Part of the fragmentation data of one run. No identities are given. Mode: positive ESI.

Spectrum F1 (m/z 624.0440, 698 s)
289.948 [1.9] 331.961 [1.4] 351.966 [1.3] 393.979 [3.0] 413.984 [2.6] 415.980 [2.6] 455.995 [3.6] 476.004 [2.2] 477.998 [5.0] 540.016 [14.9] 541.017 [1.9] 558.025 [4.5] 622.040 [100.0] 624.043 [2.8]

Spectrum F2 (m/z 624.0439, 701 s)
289.948 [1.3] 331.959 [1.5] 351.967 [1.3] 393.977 [2.7] 413.986 [1.7] 415.979 [1.8] 455.995 [2.3] 476.001 [3.5] 477.998 [5.3] 540.014 [12.0] 541.019 [1.8] 558.026 [3.7] 622.040 [100.0] 624.042 [2.2]

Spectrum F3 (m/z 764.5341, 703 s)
105.071 [7.9] 173.135 [5.2] 184.075 [46.6] 185.080 [8.5] 239.241 [7.6] 313.281 [5.4] 354.286 [12.2] 386.286 [7.0] 577.529 [6.5] 578.540 [6.3] 623.515 [100.0] 624.518 [37.4] 625.519 [10.1] 762.617 [5.1]

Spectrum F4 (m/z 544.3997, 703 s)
149.072 [5.2] 215.136 [5.1] 331.150 [8.8] 334.173 [6.7] 343.682 [5.9] 387.218 [26.4] 388.216 [18.7] 443.277 [100.0] 444.285 [28.4] 444.340 [5.3] 445.290 [6.3] 499.341 [50.7] 500.282 [4.9] 500.346 [12.0]

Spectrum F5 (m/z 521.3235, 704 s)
132.030 [8.8] 159.972 [8.0] 170.091 [10.6] 177.166 [12.1] 184.075 [13.4] 187.020 [10.0] 199.004 [8.3] 230.991 [10.2] 283.114 [8.2] 284.008 [7.9] 333.184 [7.9] 465.354 [10.9] 506.472 [8.5] 521.325 [100.0]

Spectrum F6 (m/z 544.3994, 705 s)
109.103 [8.0] 331.149 [11.8] 332.156 [8.7] 387.214 [42.7] 388.218 [15.6] 389.229 [9.3] 443.278 [100.0] 443.336 [11.2] 444.282 [55.0] 474.792 [8.0] 499.341 [29.3] 500.343 [14.9] 501.345 [10.4] 502.330 [8.6]

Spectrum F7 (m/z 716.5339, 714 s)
95.088 [4.3] 109.105 [3.9] 119.090 [5.1] 121.105 [8.9] 163.154 [4.1] 184.075 [19.5] 239.241 [5.4] 263.238 [8.7] 265.263 [3.8] 306.284 [6.1] 313.275 [4.3] 575.513 [100.0] 576.515 [43.1] 577.520 [7.7]

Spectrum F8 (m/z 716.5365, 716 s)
95.087 [6.9] 109.103 [3.2] 123.118 [4.1] 137.134 [3.4] 184.077 [7.0] 239.243 [6.1] 263.242 [5.7] 282.284 [3.2] 306.287 [5.2] 313.277 [4.0] 337.278 [4.5] 575.515 [100.0] 576.516 [48.9] 577.521 [11.5]

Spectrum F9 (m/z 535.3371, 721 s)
123.113 [3.5] 155.146 [3.3] 161.097 [4.1] 169.109 [3.8] 264.275 [4.0] 317.001 [3.9] 338.175 [3.6] 354.196 [3.7] 355.177 [3.2] 379.201 [3.3] 459.298 [4.6] 521.707 [3.8] 523.975 [3.3] 535.338 [100.0]

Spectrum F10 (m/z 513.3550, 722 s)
64.050 [9.3] 140.069 [9.1] 151.075 [9.5] 181.051 [9.3] 187.125 [10.5] 211.162 [10.1] 345.166 [35.5] 345.219 [11.5] 346.163 [14.0] 401.227 [78.6] 402.236 [21.5] 457.291 [100.0] 458.293 [48.4] 513.347 [25.3]

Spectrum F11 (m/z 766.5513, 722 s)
119.088 [6.8] 121.102 [7.4] 133.103 [9.0] 184.076 [97.3] 203.183 [11.8] 265.259 [6.4] 330.288 [7.7] 339.295 [45.6] 340.299 [20.4] 341.304 [8.1] 625.529 [100.0] 626.531 [71.9] 627.541 [13.9] 727.473 [12.8]

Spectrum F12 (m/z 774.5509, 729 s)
117.071 [4.5] 119.087 [4.2] 131.088 [3.9] 133.102 [4.4] 143.087 [4.3] 173.134 [4.5] 184.075 [32.0] 292.302 [4.1] 305.287 [4.2] 385.277 [100.0] 386.282 [29.7] 387.286 [4.0] 390.281 [17.8] 633.534 [7.2]

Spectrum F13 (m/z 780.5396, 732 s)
124.998 [2.2] 146.980 [57.4] 184.071 [100.0] 185.074 [5.0] 465.232 [2.4] 575.493 [13.7] 576.495 [4.8] 597.476 [32.7] 598.478 [10.7] 599.482 [3.0] 721.466 [24.9] 722.469 [10.0] 723.471 [2.4] 780.539 [34.2]

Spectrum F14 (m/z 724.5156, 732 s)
119.085 [9.2] 121.100 [5.2] 131.083 [7.5] 133.099 [5.5] 184.070 [5.9] 203.176 [14.6] 266.280 [9.6] 269.221 [7.2] 279.264 [16.1] 361.268 [100.0] 362.271 [26.6] 364.256 [23.7] 365.259 [5.9] 583.498 [7.7]

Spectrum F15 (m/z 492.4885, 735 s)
104.025 [9.8] 121.108 [10.6] 169.031 [10.0] 224.238 [11.2] 236.242 [58.9] 237.241 [11.6] 252.274 [14.7] 254.249 [11.9] 254.278 [9.1] 255.256 [8.3] 264.275 [100.0] 265.278 [21.0] 266.996 [9.5] 282.285 [42.5]

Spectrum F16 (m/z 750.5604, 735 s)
119.088 [6.2] 173.138 [4.9] 184.077 [32.1] 266.293 [7.3] 279.273 [13.7] 280.274 [6.9] 361.281 [5.6] 364.269 [19.1] 365.270 [5.6] 387.299 [100.0] 388.303 [25.8] 389.304 [6.2] 609.536 [9.9] 610.540 [5.4]

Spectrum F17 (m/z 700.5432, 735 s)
109.104 [7.3] 135.119 [8.8] 263.243 [7.6] 266.290 [6.7] 279.276 [13.8] 306.285 [8.0] 311.265 [9.4] 337.282 [100.0] 338.284 [24.0] 339.291 [6.7] 364.271 [23.9] 365.273 [7.6] 559.519 [10.6] 560.525 [9.5]

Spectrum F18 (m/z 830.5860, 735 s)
146.986 [62.2] 184.077 [100.0] 339.296 [10.7] 441.244 [8.2] 480.944 [6.3] 625.535 [17.4] 626.539 [9.5] 647.514 [73.8] 648.518 [36.6] 649.521 [14.6] 771.508 [63.0] 772.516 [18.5] 773.517 [12.6] 830.584 [77.8]

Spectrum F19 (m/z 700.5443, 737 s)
123.120 [4.9] 135.119 [4.5] 147.122 [4.1] 149.137 [4.3] 266.293 [9.5] 279.275 [11.5] 311.265 [8.0] 313.279 [6.7] 337.282 [100.0] 338.285 [26.3] 339.289 [5.7] 364.270 [16.1] 365.273 [5.5] 559.523 [8.4]

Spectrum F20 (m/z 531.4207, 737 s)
105.003 [100.0] 106.999 [10.4] 111.118 [7.0] 112.122 [8.1] 121.063 [6.5] 123.015 [13.8] 165.021 [6.6] 169.106 [7.0] 177.028 [7.0] 273.199 [12.2] 293.917 [6.5] 345.216 [24.0] 346.220 [10.6] 363.225 [6.5]

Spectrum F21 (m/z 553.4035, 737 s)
173.040 [1.8] 263.203 [9.9] 264.208 [4.2] 264.279 [3.1] 273.891 [2.0] 282.283 [2.7] 312.183 [4.7] 313.189 [100.0] 314.192 [19.4] 314.896 [1.7] 315.185 [3.9] 551.499 [2.6] 551.642 [2.0] 553.403 [54.8]

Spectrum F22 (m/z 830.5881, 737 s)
146.986 [66.2] 184.077 [61.3] 203.184 [7.8] 339.297 [18.7] 502.339 [6.1] 625.535 [20.4] 626.540 [8.0] 647.516 [100.0] 648.522 [24.8] 649.522 [10.5] 771.510 [46.6] 772.514 [23.9] 773.537 [5.6] 830.588 [56.0]

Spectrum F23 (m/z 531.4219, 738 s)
105.003 [100.0] 106.998 [7.1] 111.123 [6.8] 113.133 [7.3] 129.041 [7.3] 159.013 [7.8] 169.200 [8.6] 177.025 [10.5] 195.035 [6.7] 255.189 [6.3] 273.193 [12.5] 345.219 [16.6] 348.378 [5.2] 363.233 [6.9]

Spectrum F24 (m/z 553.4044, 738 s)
263.206 [5.7] 264.206 [2.2] 282.286 [3.1] 300.294 [3.7] 312.180 [3.2] 312.239 [1.3] 312.713 [1.2] 313.189 [100.0] 314.194 [25.0] 315.188 [5.1] 316.192 [1.5] 538.533 [2.8] 551.656 [1.2] 553.405 [38.6]

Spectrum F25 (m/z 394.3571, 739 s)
106.067 [1.1] 133.092 [1.6] 134.100 [16.0] 135.105 [2.2] 149.069 [1.0] 171.001 [1.3] 250.166 [1.0] 264.274 [1.5] 281.218 [1.2] 282.227 [1.0] 322.258 [2.9] 323.269 [4.1] 327.061 [1.0] 394.357 [100.0]

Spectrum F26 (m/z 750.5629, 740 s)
119.089 [6.3] 133.104 [6.6] 135.119 [7.4] 184.078 [12.0] 203.185 [14.8] 269.234 [10.4] 292.308 [7.5] 305.293 [8.0] 361.283 [100.0] 362.288 [26.4] 387.298 [11.8] 390.288 [26.3] 391.289 [9.0] 609.538 [10.4]

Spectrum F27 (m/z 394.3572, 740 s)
126.982 [2.2] 134.101 [29.2] 169.057 [2.6] 184.988 [2.4] 187.024 [2.2] 218.126 [2.2] 264.271 [2.2] 303.225 [2.7] 323.267 [12.4] 324.267 [2.2] 331.190 [2.6] 335.193 [2.3] 338.293 [2.6] 394.357 [100.0]

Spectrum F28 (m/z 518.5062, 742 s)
113.137 [8.6] 122.097 [6.6] 159.042 [7.6] 250.262 [20.4] 262.153 [8.8] 262.259 [100.0] 263.262 [18.1] 264.280 [7.9] 280.273 [16.5] 281.270 [7.9] 342.235 [7.1] 471.134 [7.0] 515.549 [7.0] 516.547 [6.8]

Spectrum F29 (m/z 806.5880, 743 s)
146.986 [100.0] 147.988 [3.9] 184.078 [90.2] 185.083 [4.0] 465.249 [5.1] 601.535 [23.6] 602.537 [14.0] 623.516 [67.8] 624.519 [25.0] 625.524 [5.6] 747.511 [52.5] 748.514 [23.8] 749.517 [6.4] 806.587 [63.1]

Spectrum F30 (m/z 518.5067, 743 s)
119.087 [6.2] 135.116 [6.3] 163.147 [5.7] 184.084 [10.6] 250.251 [6.6] 251.269 [5.8] 262.143 [5.8] 262.259 [100.0] 263.262 [34.2] 264.270 [11.9] 280.272 [20.3] 281.268 [6.2] 282.284 [5.5] 516.409 [7.6]

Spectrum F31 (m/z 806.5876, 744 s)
146.986 [100.0] 184.078 [62.8] 263.245 [3.6] 265.258 [3.5] 465.250 [5.1] 601.533 [28.8] 602.537 [11.6] 623.517 [70.0] 624.520 [25.9] 625.522 [9.0] 747.512 [53.5] 748.514 [23.1] 749.518 [5.1] 806.587 [71.7]

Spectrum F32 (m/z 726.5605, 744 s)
95.088 [9.6] 109.102 [6.3] 149.136 [6.1] 155.015 [7.1] 305.295 [8.5] 337.282 [100.0] 338.285 [35.4] 339.296 [15.1] 340.301 [6.0] 361.281 [9.2] 388.271 [10.9] 390.286 [28.5] 585.539 [12.5] 586.535 [6.0]

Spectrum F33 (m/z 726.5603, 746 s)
109.103 [4.2] 245.230 [7.4] 263.241 [5.1] 292.306 [3.9] 305.292 [4.0] 337.282 [100.0] 338.285 [18.3] 339.296 [16.6] 363.296 [5.2] 388.272 [4.5] 390.288 [19.2] 391.287 [3.9] 585.539 [5.9] 586.539 [5.4]

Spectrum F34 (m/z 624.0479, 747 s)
125.993 [1.2] 331.962 [1.3] 351.968 [1.7] 393.980 [3.2] 413.989 [2.6] 415.982 [2.0] 455.997 [2.3] 476.004 [3.3] 478.001 [4.8] 540.020 [13.7] 541.024 [1.4] 558.031 [4.9] 622.045 [100.0] 624.050 [2.3]

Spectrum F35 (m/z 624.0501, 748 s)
289.950 [1.8] 331.960 [2.0] 351.968 [1.6] 393.980 [3.1] 413.986 [2.4] 415.983 [2.2] 455.999 [2.7] 476.006 [2.7] 478.001 [6.4] 540.019 [11.3] 541.023 [1.5] 558.029 [5.3] 622.045 [100.0] 624.050 [2.6]

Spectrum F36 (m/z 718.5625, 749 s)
95.089 [6.8] 135.119 [4.0] 183.997 [4.1] 184.078 [100.0] 185.080 [4.9] 239.244 [5.9] 265.260 [7.7] 311.227 [3.2] 313.286 [3.7] 577.532 [67.3] 578.534 [18.8] 579.539 [7.9] 596.383 [3.4] 716.616 [4.3]

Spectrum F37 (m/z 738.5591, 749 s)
129.060 [13.3] 164.013 [18.5] 184.077 [17.4] 203.180 [19.6] 269.236 [12.4] 293.287 [14.1] 361.281 [100.0] 362.284 [17.2] 378.285 [51.5] 577.531 [14.1] 578.538 [12.1] 599.519 [13.0] 681.504 [12.9] 697.490 [20.6]

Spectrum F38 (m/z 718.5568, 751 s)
95.087 [4.2] 135.120 [5.1] 184.079 [68.7] 185.083 [7.1] 239.240 [7.1] 240.245 [4.1] 265.260 [10.2] 282.284 [6.0] 308.302 [7.5] 313.283 [7.9] 339.297 [8.5] 577.532 [100.0] 578.537 [41.4] 579.540 [10.2]

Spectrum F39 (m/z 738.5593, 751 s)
120.967 [35.9] 121.105 [18.7] 145.105 [18.4] 146.985 [17.2] 164.011 [54.8] 184.077 [26.6] 203.184 [17.7] 293.290 [17.4] 361.282 [100.0] 362.287 [17.2] 378.286 [24.3] 577.532 [22.7] 601.529 [23.7] 682.504 [17.1]

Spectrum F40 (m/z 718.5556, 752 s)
109.104 [6.1] 121.104 [3.4] 123.121 [4.0] 184.077 [33.2] 185.081 [3.5] 239.242 [9.2] 247.248 [3.9] 265.258 [5.6] 308.303 [5.9] 339.298 [6.2] 577.532 [100.0] 578.538 [44.0] 579.538 [9.2] 580.546 [3.0]

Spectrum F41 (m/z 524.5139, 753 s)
238.259 [17.2] 239.261 [3.7] 250.259 [100.0] 251.263 [19.7] 252.270 [5.4] 256.268 [3.5] 264.276 [21.5] 265.279 [3.9] 268.270 [20.4] 269.274 [3.8] 282.285 [5.3] 488.490 [2.5] 506.501 [3.4] 507.506 [3.3]

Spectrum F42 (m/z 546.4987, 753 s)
101.074 [11.1] 111.089 [9.3] 121.106 [8.7] 184.078 [9.2] 195.004 [9.2] 289.290 [9.8] 329.311 [10.9] 403.825 [9.2] 421.298 [8.7] 467.271 [10.1] 518.744 [9.5] 543.336 [9.3] 544.384 [10.1] 546.497 [100.0]

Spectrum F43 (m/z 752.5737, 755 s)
121.103 [16.0] 135.118 [21.8] 147.120 [19.3] 184.077 [33.1] 185.079 [19.0] 292.304 [30.5] 337.280 [17.2] 361.283 [94.4] 362.283 [18.3] 363.297 [100.0] 364.297 [21.6] 387.297 [30.8] 390.292 [34.2] 608.515 [16.2]

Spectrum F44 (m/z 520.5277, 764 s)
107.092 [11.9] 131.025 [9.7] 176.010 [8.0] 205.208 [8.7] 231.219 [8.6] 251.117 [12.0] 252.280 [22.5] 256.271 [8.9] 264.279 [100.0] 265.284 [29.2] 282.289 [19.7] 474.239 [8.3] 481.309 [8.0] 481.466 [8.0]

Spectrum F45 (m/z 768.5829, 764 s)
120.974 [16.3] 137.138 [13.7] 164.014 [67.8] 184.082 [100.0] 203.191 [12.4] 341.319 [24.5] 361.288 [12.9] 441.254 [12.1] 603.554 [29.3] 625.543 [41.9] 626.545 [20.0] 627.558 [70.3] 628.565 [39.7] 766.565 [20.9]

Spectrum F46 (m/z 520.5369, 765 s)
97.108 [1.3] 109.107 [1.2] 252.283 [10.4] 253.287 [2.9] 256.278 [2.1] 264.283 [100.0] 265.286 [23.5] 266.289 [3.1] 282.293 [13.4] 283.296 [7.1] 490.520 [1.4] 502.518 [2.2] 517.329 [1.2] 520.534 [1.9]

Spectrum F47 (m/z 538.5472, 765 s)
252.282 [11.5] 253.285 [2.2] 256.277 [1.6] 264.283 [100.0] 265.286 [17.5] 266.289 [1.8] 282.294 [14.9] 283.297 [3.1] 502.524 [1.1] 520.537 [2.9]

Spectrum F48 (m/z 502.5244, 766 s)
96.084 [8.0] 205.211 [8.5] 233.167 [12.4] 235.095 [10.2] 264.283 [100.0] 265.282 [18.7] 265.327 [14.6] 317.191 [9.0] 329.263 [7.9] 359.192 [14.1] 361.297 [15.7] 464.307 [8.5] 473.268 [7.7] 500.432 [9.0]

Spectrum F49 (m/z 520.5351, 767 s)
252.280 [12.1] 253.282 [2.1] 256.275 [1.3] 264.281 [100.0] 265.284 [21.0] 266.287 [1.7] 282.292 [16.1] 283.294 [2.7] 520.533 [1.5]

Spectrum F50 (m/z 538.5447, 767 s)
252.281 [12.5] 253.284 [2.3] 256.275 [1.9] 264.283 [100.0] 265.285 [23.4] 266.287 [1.8] 282.292 [18.5] 283.296 [3.6] 502.520 [1.3] 520.533 [3.0]

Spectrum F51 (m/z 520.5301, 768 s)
107.090 [1.2] 135.120 [1.3] 211.211 [1.1] 252.278 [14.0] 253.279 [2.9] 256.271 [3.0] 264.278 [100.0] 265.280 [24.2] 266.284 [2.0] 282.289 [17.6] 283.294 [3.3] 520.526 [2.0]

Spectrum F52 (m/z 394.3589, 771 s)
99.984 [8.1] 134.100 [25.4] 143.091 [7.9] 147.095 [7.4] 162.070 [8.2] 171.001 [9.6] 189.006 [9.4] 227.076 [9.2] 308.199 [8.9] 322.256 [7.5] 342.268 [8.5] 346.215 [7.8] 380.194 [8.8] 394.357 [100.0]

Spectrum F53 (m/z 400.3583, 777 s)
101.060 [12.4] 117.955 [11.8] 133.067 [11.6] 165.099 [13.9] 169.102 [12.2] 171.952 [12.8] 217.276 [12.4] 226.223 [14.3] 229.922 [13.0] 246.967 [12.0] 264.273 [12.8] 269.967 [13.2] 348.013 [17.1] 400.358 [100.0]

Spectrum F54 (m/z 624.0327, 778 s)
204.974 [1.5] 289.944 [1.7] 331.955 [2.5] 393.970 [3.3] 413.978 [2.3] 415.973 [2.6] 455.987 [3.6] 475.994 [2.8] 477.989 [7.9] 540.006 [12.9] 541.009 [1.8] 558.017 [5.0] 622.030 [100.0] 624.034 [2.6]

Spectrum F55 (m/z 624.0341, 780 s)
331.954 [1.7] 351.959 [1.9] 393.970 [2.7] 395.964 [1.3] 413.977 [2.9] 415.973 [1.7] 455.987 [3.0] 475.993 [3.6] 477.989 [5.7] 540.005 [12.5] 541.006 [2.4] 558.014 [5.8] 622.030 [100.0] 624.033 [2.7]

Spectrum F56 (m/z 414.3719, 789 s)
95.085 [11.0] 102.063 [10.3] 160.044 [11.9] 174.108 [10.3] 209.113 [8.6] 302.188 [8.6] 315.129 [8.6] 325.138 [9.8] 334.873 [11.0] 348.849 [9.8] 371.236 [11.5] 398.113 [10.3] 398.336 [10.8] 414.372 [100.0]

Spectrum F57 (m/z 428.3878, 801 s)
135.113 [4.6] 170.992 [4.7] 186.091 [3.8] 216.126 [4.6] 231.177 [4.5] 232.161 [4.0] 236.151 [4.2] 255.064 [4.8] 321.318 [3.8] 337.949 [4.1] 412.252 [3.7] 413.334 [5.9] 414.321 [4.2] 428.390 [100.0]

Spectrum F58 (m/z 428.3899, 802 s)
97.066 [6.1] 123.081 [5.2] 165.094 [10.4] 186.955 [4.3] 215.180 [4.7] 222.114 [4.6] 226.224 [4.5] 359.246 [4.4] 372.324 [4.7] 378.161 [5.1] 413.366 [6.6] 421.294 [4.3] 426.364 [4.4] 428.391 [100.0]

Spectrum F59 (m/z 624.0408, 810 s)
289.948 [2.3] 331.958 [3.0] 373.967 [1.8] 393.974 [4.0] 415.979 [2.2] 455.992 [3.2] 457.985 [2.1] 476.000 [5.5] 477.995 [4.1] 540.011 [17.1] 541.014 [3.1] 558.020 [4.5] 622.036 [100.0] 624.039 [4.2]

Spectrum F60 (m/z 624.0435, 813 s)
287.952 [2.3] 289.948 [3.4] 292.928 [2.3] 331.959 [3.0] 393.977 [6.0] 413.986 [4.0] 415.982 [3.0] 455.995 [5.3] 475.998 [3.2] 477.997 [5.3] 540.014 [14.6] 541.019 [2.4] 558.022 [6.9] 622.038 [100.0]

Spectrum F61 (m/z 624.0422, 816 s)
289.950 [2.9] 351.969 [2.4] 354.944 [2.1] 393.980 [4.6] 413.985 [3.6] 415.983 [2.4] 455.999 [2.6] 457.995 [1.6] 475.998 [4.2] 477.998 [6.1] 540.017 [10.9] 558.024 [6.8] 622.039 [100.0] 624.041 [3.2]

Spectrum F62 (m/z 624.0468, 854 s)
287.956 [3.0] 331.963 [3.6] 373.971 [3.1] 393.982 [4.3] 413.992 [4.0] 455.998 [3.2] 457.994 [3.8] 476.003 [3.9] 478.004 [7.4] 540.021 [14.1] 541.021 [5.0] 558.028 [6.1] 621.551 [4.1] 622.043 [100.0]

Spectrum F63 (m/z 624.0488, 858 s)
287.957 [3.6] 291.945 [3.6] 311.953 [3.3] 331.961 [3.9] 393.984 [7.7] 413.983 [3.3] 455.999 [3.5] 476.003 [3.9] 478.000 [7.4] 540.017 [12.5] 540.083 [3.5] 558.027 [6.8] 559.032 [4.6] 622.043 [100.0]

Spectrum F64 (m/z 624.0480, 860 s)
248.986 [3.8] 289.948 [3.6] 290.927 [3.3] 351.965 [6.4] 393.984 [4.8] 413.983 [6.2] 415.978 [4.8] 455.994 [4.7] 476.004 [8.5] 478.000 [5.5] 540.019 [17.1] 541.021 [3.2] 558.022 [6.6] 622.042 [100.0]

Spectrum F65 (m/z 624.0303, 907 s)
289.937 [5.2] 311.949 [4.6] 331.957 [4.4] 373.969 [3.7] 393.968 [5.3] 395.964 [3.9] 413.986 [5.3] 455.979 [3.5] 475.992 [9.8] 477.984 [7.5] 540.002 [9.7] 558.019 [6.1] 622.027 [100.0] 624.027 [6.8]

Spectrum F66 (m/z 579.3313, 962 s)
227.077 [17.2] 233.153 [14.3] 287.100 [6.7] 379.157 [8.0] 388.237 [7.2] 412.770 [11.1] 445.294 [12.2] 478.022 [7.4] 535.029 [7.6] 577.443 [9.6] 579.329 [100.0]

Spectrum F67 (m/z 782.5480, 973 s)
146.978 [100.0] 147.982 [5.7] 184.069 [21.9] 265.245 [4.5] 467.242 [5.9] 577.505 [27.1] 578.509 [11.2] 579.507 [5.4] 599.486 [60.4] 600.489 [24.2] 723.477 [65.3] 724.478 [21.3] 725.479 [6.8] 782.549 [82.6]

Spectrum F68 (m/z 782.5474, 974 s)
146.978 [100.0] 184.069 [32.7] 441.225 [4.2] 467.242 [5.9] 577.503 [34.6] 578.507 [16.6] 579.511 [4.6] 599.486 [62.3] 600.492 [24.3] 601.494 [5.6] 723.475 [50.4] 724.477 [21.7] 725.483 [5.2] 782.548 [61.0]

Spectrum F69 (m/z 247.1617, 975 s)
107.057 [8.6] 108.061 [1.2] 124.085 [100.0] 125.087 [11.0] 148.084 [34.5] 149.087 [4.6] 165.109 [12.3] 189.110 [1.9] 190.110 [2.4] 206.136 [2.3]

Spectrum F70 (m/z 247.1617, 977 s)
67.905 [1.5] 107.058 [11.6] 121.900 [1.9] 124.084 [100.0] 125.086 [9.5] 148.083 [31.2] 149.085 [3.2] 165.110 [13.2] 166.108 [2.2] 189.110 [4.9] 204.118 [1.8] 206.135 [3.5] 230.137 [2.2] 231.145 [1.4]

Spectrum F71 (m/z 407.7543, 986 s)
124.998 [71.8] 149.004 [37.4] 163.016 [70.3] 165.038 [29.7] 181.027 [30.8] 184.073 [57.3] 193.069 [30.1] 333.147 [48.3] 334.158 [29.1] 335.166 [74.1] 337.183 [100.0] 354.180 [38.9] 355.193 [89.9] 357.194 [31.4]

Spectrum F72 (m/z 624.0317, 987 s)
289.943 [1.2] 331.953 [1.5] 351.958 [1.4] 393.971 [2.7] 413.976 [1.7] 415.972 [1.6] 455.984 [2.2] 475.992 [2.6] 477.988 [4.7] 540.006 [11.1] 541.006 [1.9] 558.015 [4.3] 622.029 [100.0] 624.030 [2.5]

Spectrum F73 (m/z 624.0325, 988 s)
289.942 [1.3] 331.953 [1.8] 393.970 [2.5] 413.976 [1.8] 415.972 [1.9] 455.986 [2.7] 457.980 [1.0] 475.991 [2.9] 477.988 [4.9] 540.005 [11.8] 541.006 [1.4] 558.016 [3.8] 622.029 [100.0] 624.032 [2.6]

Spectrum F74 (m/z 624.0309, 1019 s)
289.942 [1.1] 331.951 [1.5] 351.959 [1.2] 393.970 [2.9] 413.975 [1.7] 415.971 [1.7] 455.986 [2.3] 475.991 [2.3] 477.987 [4.6] 540.005 [11.5] 541.006 [1.6] 558.015 [3.2] 622.029 [100.0] 624.031 [2.2]

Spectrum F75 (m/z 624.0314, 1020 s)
289.943 [1.1] 331.952 [1.3] 351.959 [1.1] 393.969 [3.0] 413.975 [1.9] 415.971 [1.8] 455.986 [2.5] 475.992 [2.6] 477.987 [5.6] 540.004 [11.5] 541.007 [1.3] 558.014 [4.0] 622.029 [100.0] 624.032 [2.1]

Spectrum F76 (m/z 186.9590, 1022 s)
89.946 [12.1] 97.971 [59.4] 100.933 [100.0] 100.960 [13.0] 101.933 [12.1] 113.965 [32.3] 116.973 [18.5] 118.944 [73.5] 118.968 [18.1] 126.968 [16.5] 128.940 [19.5] 136.957 [26.5] 141.961 [18.6] 145.933 [36.4]

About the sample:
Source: Homo sapiens
Mass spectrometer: maXis
This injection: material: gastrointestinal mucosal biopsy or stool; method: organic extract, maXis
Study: Human dataset
